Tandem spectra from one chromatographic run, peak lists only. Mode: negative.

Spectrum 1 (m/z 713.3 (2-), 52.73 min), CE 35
340.9 [30%]; 611.5 [23%]; 651.5 [92%]; 667.1 [76%]; 668.5 [42%]; 669.3 [72%]; 670.4 [25%]; 677.6 [23%]; 684.2 [35%]; 690.4 [100%]; 695.8 [77%]; 704.0 [98%]; 1154.6 [44%]; 1337.8 [27%]

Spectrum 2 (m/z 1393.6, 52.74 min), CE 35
835.6 [12%]; 877.4 [31%]; 1033.2 [16%]; 1043.4 [12%]; 1169.6 [20%]; 1187.7 [61%]; 1205.7 [65%]; 1229.6 [18%]; 1231.6 [18%]; 1247.5 [86%]; 1289.6 [33%]; 1333.6 [68%]; 1351.6 [100%]; 1375.5 [22%]

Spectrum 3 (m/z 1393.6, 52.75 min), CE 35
877.4 [43%]; 1025.5 [24%]; 1051.6 [27%]; 1169.6 [25%]; 1187.5 [58%]; 1188.5 [27%]; 1205.6 [76%]; 1206.7 [30%]; 1247.5 [72%]; 1248.6 [33%]; 1333.6 [65%]; 1351.5 [100%]; 1352.6 [39%]; 1375.5 [48%]

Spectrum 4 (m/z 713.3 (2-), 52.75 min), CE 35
221.2 [35%]; 383.2 [43%]; 541.0 [51%]; 581.7 [50%]; 641.3 [36%]; 667.6 [77%]; 669.3 [41%]; 690.0 [39%]; 690.8 [64%]; 695.2 [100%]; 696.1 [64%]; 715.0 [44%]; 1335.8 [67%]; 1336.8 [51%]

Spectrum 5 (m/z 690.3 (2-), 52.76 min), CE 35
616.4 [2%]; 631.4 [4%]; 637.1 [5%]; 646.4 [7%]; 667.3 [100%]; 668.0 [4%]; 669.2 [4%]; 1275.6 [3%]; 1335.6 [14%]

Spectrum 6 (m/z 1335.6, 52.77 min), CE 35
877.4 [13%]; 881.5 [16%]; 925.5 [16%]; 967.5 [31%]; 1009.5 [12%]; 1025.5 [28%]; 1027.5 [15%]; 1043.6 [16%]; 1171.5 [51%]; 1189.5 [100%]; 1231.6 [16%]; 1275.6 [41%]; 1293.7 [88%]; 1317.4 [37%]

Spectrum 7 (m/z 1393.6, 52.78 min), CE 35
877.4 [23%]; 1025.7 [17%]; 1033.6 [15%]; 1043.6 [15%]; 1169.5 [20%]; 1187.5 [66%]; 1205.5 [76%]; 1229.5 [20%]; 1231.6 [10%]; 1247.4 [67%]; 1289.6 [26%]; 1333.6 [54%]; 1351.7 [100%]; 1375.4 [29%]

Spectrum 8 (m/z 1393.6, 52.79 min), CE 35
877.5 [30%]; 1033.3 [21%]; 1051.5 [27%]; 1187.7 [60%]; 1205.6 [67%]; 1206.7 [20%]; 1229.4 [22%]; 1247.4 [67%]; 1248.5 [32%]; 1333.5 [56%]; 1334.7 [20%]; 1351.5 [100%]; 1352.7 [38%]; 1375.5 [35%]

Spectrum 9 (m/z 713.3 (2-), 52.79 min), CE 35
619.7 [32%]; 625.6 [21%]; 667.3 [71%]; 668.4 [31%]; 675.5 [22%]; 682.6 [24%]; 689.6 [49%]; 691.4 [42%]; 695.0 [30%]; 1190.7 [20%]; 1335.5 [100%]; 1336.7 [100%]; 1337.9 [25%]; 1379.5 [33%]

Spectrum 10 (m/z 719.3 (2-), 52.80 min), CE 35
675.2 [4%]; 696.2 [3%]; 1393.6 [100%]

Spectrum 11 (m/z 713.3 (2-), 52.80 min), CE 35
551.3 [16%]; 615.4 [18%]; 654.3 [21%]; 667.4 [20%]; 670.3 [40%]; 671.1 [17%]; 678.2 [18%]; 690.1 [100%]; 692.2 [25%]; 695.6 [76%]; 696.7 [16%]; 697.8 [23%]; 1336.6 [32%]; 1337.5 [27%]

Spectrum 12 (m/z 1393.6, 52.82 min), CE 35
877.6 [47%]; 1051.6 [33%]; 1187.6 [70%]; 1188.7 [27%]; 1205.5 [67%]; 1206.5 [30%]; 1229.5 [30%]; 1247.5 [85%]; 1248.6 [60%]; 1333.5 [67%]; 1334.6 [31%]; 1351.6 [100%]; 1352.7 [63%]; 1375.5 [42%]

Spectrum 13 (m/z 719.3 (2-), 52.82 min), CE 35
696.2 [3%]; 1393.6 [100%]

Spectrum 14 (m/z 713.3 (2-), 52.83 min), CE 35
383.2 [13%]; 503.0 [11%]; 576.9 [13%]; 633.3 [10%]; 637.6 [14%]; 653.4 [31%]; 667.2 [31%]; 686.9 [21%]; 690.1 [100%]; 692.0 [43%]; 695.6 [39%]; 704.3 [13%]; 1275.4 [9%]; 1337.3 [16%]

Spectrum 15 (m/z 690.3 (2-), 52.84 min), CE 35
637.3 [4%]; 646.4 [15%]; 667.2 [100%]; 1275.6 [6%]; 1335.5 [2%]

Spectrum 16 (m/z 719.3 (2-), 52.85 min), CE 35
675.3 [4%]; 696.1 [3%]; 1393.6 [100%]; 1394.6 [12%]

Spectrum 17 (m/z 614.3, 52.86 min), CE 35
431.3 [3%]; 463.3 [10%]; 475.4 [3%]; 511.3 [2%]; 525.3 [3%]; 543.3 [4%]; 555.3 [100%]

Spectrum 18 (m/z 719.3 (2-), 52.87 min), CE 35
675.2 [3%]; 696.3 [3%]; 1393.6 [100%]

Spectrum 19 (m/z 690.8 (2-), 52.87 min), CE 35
637.4 [4%]; 646.5 [10%]; 667.2 [100%]; 1275.5 [4%]

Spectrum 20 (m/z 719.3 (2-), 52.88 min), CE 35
675.4 [5%]; 696.3 [4%]; 1393.6 [100%]; 1394.6 [17%]

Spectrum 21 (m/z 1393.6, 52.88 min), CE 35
878.5 [38%]; 1034.2 [23%]; 1170.6 [24%]; 1188.6 [99%]; 1206.6 [56%]; 1207.6 [24%]; 1230.5 [29%]; 1248.5 [95%]; 1249.5 [23%]; 1290.6 [25%]; 1334.5 [74%]; 1352.6 [100%]; 1353.6 [41%]; 1376.5 [49%]

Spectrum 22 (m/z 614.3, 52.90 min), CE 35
431.4 [3%]; 463.4 [11%]; 475.3 [3%]; 511.3 [3%]; 525.3 [3%]; 543.3 [4%]; 555.3 [100%]

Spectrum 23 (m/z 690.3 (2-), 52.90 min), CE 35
646.4 [9%]; 667.2 [100%]; 1275.7 [7%]

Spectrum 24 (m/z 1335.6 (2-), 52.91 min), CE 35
881.6 [13%]; 925.5 [19%]; 949.5 [9%]; 967.6 [31%]; 1009.6 [17%]; 1025.6 [30%]; 1027.6 [25%]; 1043.6 [27%]; 1171.6 [62%]; 1189.5 [100%]; 1231.7 [15%]; 1275.6 [34%]; 1293.7 [83%]; 1317.5 [39%]

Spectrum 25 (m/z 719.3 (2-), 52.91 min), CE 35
675.3 [5%]; 696.2 [2%]; 1393.6 [100%]; 1394.6 [9%]

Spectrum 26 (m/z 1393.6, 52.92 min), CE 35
878.5 [16%]; 1170.5 [20%]; 1188.0 [18%]; 1188.6 [53%]; 1206.4 [70%]; 1230.5 [21%]; 1247.8 [17%]; 1248.6 [72%]; 1290.5 [29%]; 1334.5 [63%]; 1335.6 [15%]; 1352.4 [100%]; 1353.6 [19%]; 1376.4 [37%]

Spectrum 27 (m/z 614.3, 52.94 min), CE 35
431.3 [2%]; 463.4 [10%]; 475.4 [3%]; 511.4 [2%]; 525.4 [3%]; 543.3 [3%]; 555.2 [100%]

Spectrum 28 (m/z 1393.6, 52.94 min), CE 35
877.4 [13%]; 878.5 [35%]; 1026.6 [14%]; 1052.6 [21%]; 1170.5 [19%]; 1188.5 [60%]; 1206.5 [56%]; 1230.6 [18%]; 1248.6 [70%]; 1290.6 [18%]; 1334.6 [59%]; 1352.5 [100%]; 1353.5 [22%]; 1376.4 [40%]

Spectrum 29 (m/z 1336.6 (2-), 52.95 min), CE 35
967.5 [33%]; 1025.6 [23%]; 1171.5 [63%]; 1172.6 [21%]; 1189.5 [100%]; 1190.6 [52%]; 1231.4 [20%]; 1232.6 [20%]; 1275.6 [30%]; 1276.5 [18%]; 1293.6 [91%]; 1294.6 [56%]; 1317.5 [50%]; 1318.5 [18%]

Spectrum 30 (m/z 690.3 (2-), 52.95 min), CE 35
631.4 [3%]; 646.5 [9%]; 667.6 [100%]; 1275.6 [3%]; 1276.8 [4%]

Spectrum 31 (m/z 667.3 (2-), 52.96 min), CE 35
424.3 [10%]; 425.3 [3%]; 485.4 [8%]; 598.5 [4%]; 606.5 [2%]; 607.3 [5%]; 616.3 [8%]; 636.4 [100%]; 637.4 [50%]; 646.3 [67%]; 648.4 [64%]; 649.4 [20%]; 1215.7 [4%]; 1275.6 [11%]

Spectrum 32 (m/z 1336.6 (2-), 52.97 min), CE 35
967.6 [35%]; 1025.6 [19%]; 1171.5 [62%]; 1172.6 [33%]; 1189.6 [100%]; 1190.6 [64%]; 1231.6 [20%]; 1232.6 [19%]; 1275.6 [33%]; 1276.7 [19%]; 1293.6 [78%]; 1294.7 [61%]; 1317.4 [46%]; 1318.6 [27%]

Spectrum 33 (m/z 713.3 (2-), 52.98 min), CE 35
383.1 [13%]; 586.0 [12%]; 634.4 [15%]; 652.1 [27%]; 654.4 [19%]; 668.0 [14%]; 669.6 [13%]; 670.6 [18%]; 690.3 [16%]; 695.2 [18%]; 696.7 [36%]; 704.7 [32%]; 1391.6 [22%]; 1393.6 [100%]

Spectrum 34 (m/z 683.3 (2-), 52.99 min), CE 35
355.6 [4%]; 614.3 [22%]; 615.5 [14%]; 617.7 [6%]; 630.1 [6%]; 639.4 [4%]; 642.0 [4%]; 660.4 [100%]; 661.4 [5%]; 664.7 [10%]; 665.5 [12%]; 1219.8 [5%]; 1261.1 [6%]; 1261.8 [11%]

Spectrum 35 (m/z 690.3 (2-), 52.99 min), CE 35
629.2 [2%]; 631.4 [2%]; 637.7 [8%]; 645.5 [2%]; 646.7 [23%]; 667.2 [63%]; 667.8 [100%]; 669.0 [3%]; 1275.5 [5%]; 1276.6 [4%]; 1336.6 [6%]

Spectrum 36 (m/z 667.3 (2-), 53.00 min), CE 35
424.3 [10%]; 485.3 [7%]; 598.5 [8%]; 606.4 [4%]; 607.3 [5%]; 616.4 [7%]; 625.5 [2%]; 636.4 [100%]; 637.4 [47%]; 646.3 [72%]; 648.4 [56%]; 649.4 [24%]; 1215.6 [6%]; 1275.6 [11%]

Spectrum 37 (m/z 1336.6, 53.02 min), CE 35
925.4 [27%]; 967.4 [45%]; 1025.6 [17%]; 1171.5 [56%]; 1172.5 [33%]; 1189.5 [100%]; 1190.7 [76%]; 1231.6 [15%]; 1275.5 [37%]; 1276.7 [22%]; 1293.6 [74%]; 1294.6 [41%]; 1317.5 [46%]; 1318.5 [30%]

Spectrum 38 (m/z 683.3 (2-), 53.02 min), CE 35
614.3 [7%]; 615.3 [5%]; 622.2 [3%]; 623.3 [3%]; 639.2 [12%]; 641.6 [5%]; 660.3 [100%]; 661.8 [4%]; 662.4 [8%]; 664.4 [3%]; 665.5 [15%]; 673.3 [3%]; 674.3 [9%]; 1052.7 [4%]

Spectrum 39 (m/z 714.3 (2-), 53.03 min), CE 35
629.5 [16%]; 634.3 [14%]; 667.7 [18%]; 669.2 [19%]; 670.0 [25%]; 678.5 [22%]; 683.2 [36%]; 690.1 [75%]; 691.4 [26%]; 695.7 [39%]; 696.5 [30%]; 697.1 [40%]; 704.8 [100%]; 1393.7 [43%]

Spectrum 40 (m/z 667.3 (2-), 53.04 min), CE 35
424.3 [12%]; 425.4 [3%]; 485.4 [8%]; 598.5 [10%]; 606.6 [3%]; 607.3 [7%]; 616.4 [12%]; 636.4 [100%]; 637.4 [57%]; 646.4 [88%]; 648.4 [63%]; 649.4 [29%]; 1215.5 [6%]; 1275.7 [11%]

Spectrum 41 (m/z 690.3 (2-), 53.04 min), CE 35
450.0 [2%]; 646.6 [10%]; 660.3 [3%]; 667.0 [7%]; 667.6 [100%]; 668.7 [4%]; 669.4 [5%]; 670.2 [2%]; 671.8 [2%]; 1276.5 [4%]; 1336.5 [4%]

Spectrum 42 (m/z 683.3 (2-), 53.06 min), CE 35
285.2 [3%]; 441.5 [4%]; 443.6 [3%]; 609.1 [4%]; 614.4 [22%]; 615.4 [4%]; 632.4 [5%]; 637.9 [4%]; 639.4 [10%]; 653.3 [9%]; 660.3 [100%]; 662.3 [16%]; 665.1 [11%]; 1201.5 [3%]

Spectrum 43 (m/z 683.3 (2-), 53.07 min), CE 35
623.3 [2%]; 639.4 [6%]; 660.2 [100%]; 661.0 [2%]; 662.5 [10%]; 665.5 [2%]; 1261.6 [5%]

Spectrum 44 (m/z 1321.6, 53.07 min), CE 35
719.7 [7%]; 835.5 [7%]; 925.6 [7%]; 967.7 [20%]; 995.4 [16%]; 1013.5 [20%]; 1157.5 [37%]; 1159.6 [8%]; 1175.5 [100%]; 1217.4 [27%]; 1261.6 [64%]; 1279.5 [89%]; 1303.5 [27%]; 1305.7 [10%]

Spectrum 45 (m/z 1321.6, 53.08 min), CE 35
967.4 [23%]; 1013.5 [23%]; 1157.6 [57%]; 1158.5 [27%]; 1175.6 [100%]; 1176.5 [46%]; 1217.5 [35%]; 1218.5 [20%]; 1261.6 [59%]; 1262.7 [40%]; 1279.6 [67%]; 1280.6 [52%]; 1303.5 [35%]; 1304.5 [21%]

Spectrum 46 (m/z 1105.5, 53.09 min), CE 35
509.4 [19%]; 586.6 [20%]; 613.5 [30%]; 749.5 [23%]; 808.7 [14%]; 974.9 [24%]; 1013.4 [15%]; 1058.7 [13%]; 1075.4 [16%]; 1081.2 [48%]; 1085.3 [19%]; 1086.3 [37%]; 1087.4 [100%]; 1089.0 [17%]

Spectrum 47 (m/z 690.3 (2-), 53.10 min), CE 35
306.3 [10%]; 587.2 [5%]; 627.2 [5%]; 631.2 [10%]; 638.7 [12%]; 646.4 [30%]; 647.2 [8%]; 667.3 [100%]; 668.5 [29%]; 669.3 [16%]; 671.5 [9%]; 672.6 [6%]; 675.6 [5%]; 1275.5 [12%]

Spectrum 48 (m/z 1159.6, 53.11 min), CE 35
719.5 [7%]; 749.6 [9%]; 763.3 [15%]; 851.5 [7%]; 871.5 [7%]; 907.5 [11%]; 925.6 [36%]; 967.5 [54%]; 1009.5 [34%]; 1013.6 [17%]; 1031.5 [9%]; 1099.6 [26%]; 1117.5 [100%]; 1136.8 [15%]

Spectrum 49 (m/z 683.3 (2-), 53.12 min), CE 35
560.6 [2%]; 614.9 [3%]; 623.5 [3%]; 632.3 [4%]; 639.4 [11%]; 653.5 [4%]; 660.2 [100%]; 662.2 [19%]; 663.0 [4%]; 665.1 [3%]; 675.0 [2%]; 1261.6 [4%]

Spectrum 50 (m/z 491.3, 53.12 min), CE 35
249.3 [2%]; 293.3 [100%]; 311.3 [39%]; 313.4 [3%]; 329.4 [28%]; 455.4 [3%]; 473.3 [15%]

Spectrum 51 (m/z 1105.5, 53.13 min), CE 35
507.5 [20%]; 613.3 [25%]; 673.8 [17%]; 775.4 [32%]; 993.2 [24%]; 1024.1 [17%]; 1042.7 [42%]; 1074.1 [21%]; 1076.0 [27%]; 1079.4 [25%]; 1081.4 [19%]; 1085.9 [24%]; 1086.9 [61%]; 1087.6 [100%]

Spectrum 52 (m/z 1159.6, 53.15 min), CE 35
605.5 [5%]; 763.4 [9%]; 851.5 [7%]; 863.6 [6%]; 871.5 [5%]; 881.6 [6%]; 907.7 [6%]; 925.6 [15%]; 967.4 [40%]; 995.5 [9%]; 1009.5 [24%]; 1013.6 [20%]; 1099.7 [20%]; 1117.6 [100%]

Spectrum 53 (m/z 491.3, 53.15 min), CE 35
293.3 [100%]; 294.2 [2%]; 311.3 [41%]; 313.4 [3%]; 329.3 [25%]; 473.3 [14%]

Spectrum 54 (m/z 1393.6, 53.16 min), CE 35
817.4 [15%]; 877.4 [34%]; 1025.5 [23%]; 1033.4 [20%]; 1043.6 [27%]; 1169.4 [24%]; 1187.5 [56%]; 1205.5 [74%]; 1229.5 [29%]; 1247.6 [65%]; 1289.6 [45%]; 1333.7 [70%]; 1351.5 [100%]; 1375.5 [32%]

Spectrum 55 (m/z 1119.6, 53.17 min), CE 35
793.8 [37%]; 894.8 [19%]; 952.9 [22%]; 956.9 [69%]; 957.7 [46%]; 974.0 [39%]; 1031.3 [50%]; 1058.0 [24%]; 1087.2 [47%]; 1089.0 [100%]; 1097.1 [46%]; 1097.8 [19%]; 1100.8 [82%]; 1101.5 [29%]

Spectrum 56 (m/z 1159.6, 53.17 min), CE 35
763.6 [14%]; 907.5 [13%]; 925.3 [30%]; 926.6 [21%]; 967.5 [56%]; 968.6 [27%]; 1009.5 [15%]; 1010.6 [13%]; 1013.5 [19%]; 1014.7 [11%]; 1099.6 [34%]; 1100.6 [17%]; 1117.5 [100%]; 1118.6 [71%]

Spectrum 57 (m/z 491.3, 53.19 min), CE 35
249.3 [2%]; 293.2 [100%]; 294.3 [3%]; 311.3 [32%]; 329.3 [18%]; 473.4 [10%]

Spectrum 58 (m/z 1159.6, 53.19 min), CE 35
719.6 [7%]; 763.5 [9%]; 809.5 [6%]; 851.6 [7%]; 871.6 [5%]; 881.6 [7%]; 907.5 [8%]; 925.6 [31%]; 967.5 [43%]; 1009.6 [21%]; 1013.6 [19%]; 1031.4 [5%]; 1099.6 [24%]; 1117.5 [100%]

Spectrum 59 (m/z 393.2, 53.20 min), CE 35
263.2 [100%]; 293.2 [3%]; 295.3 [12%]; 313.4 [4%]; 329.3 [21%]; 375.3 [9%]

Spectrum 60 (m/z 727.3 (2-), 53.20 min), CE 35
315.2 [18%]; 354.2 [16%]; 544.4 [18%]; 660.9 [30%]; 673.6 [34%]; 674.8 [45%]; 682.5 [25%]; 683.6 [21%]; 688.1 [36%]; 691.1 [29%]; 697.5 [15%]; 704.2 [100%]; 709.2 [85%]; 717.5 [44%]

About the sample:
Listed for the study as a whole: food metagenome, blank sample
Mass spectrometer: LTQ-FT (Thermo Fisher Scientific)
Sample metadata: organism: food metagenome; food: Pork hum
Project: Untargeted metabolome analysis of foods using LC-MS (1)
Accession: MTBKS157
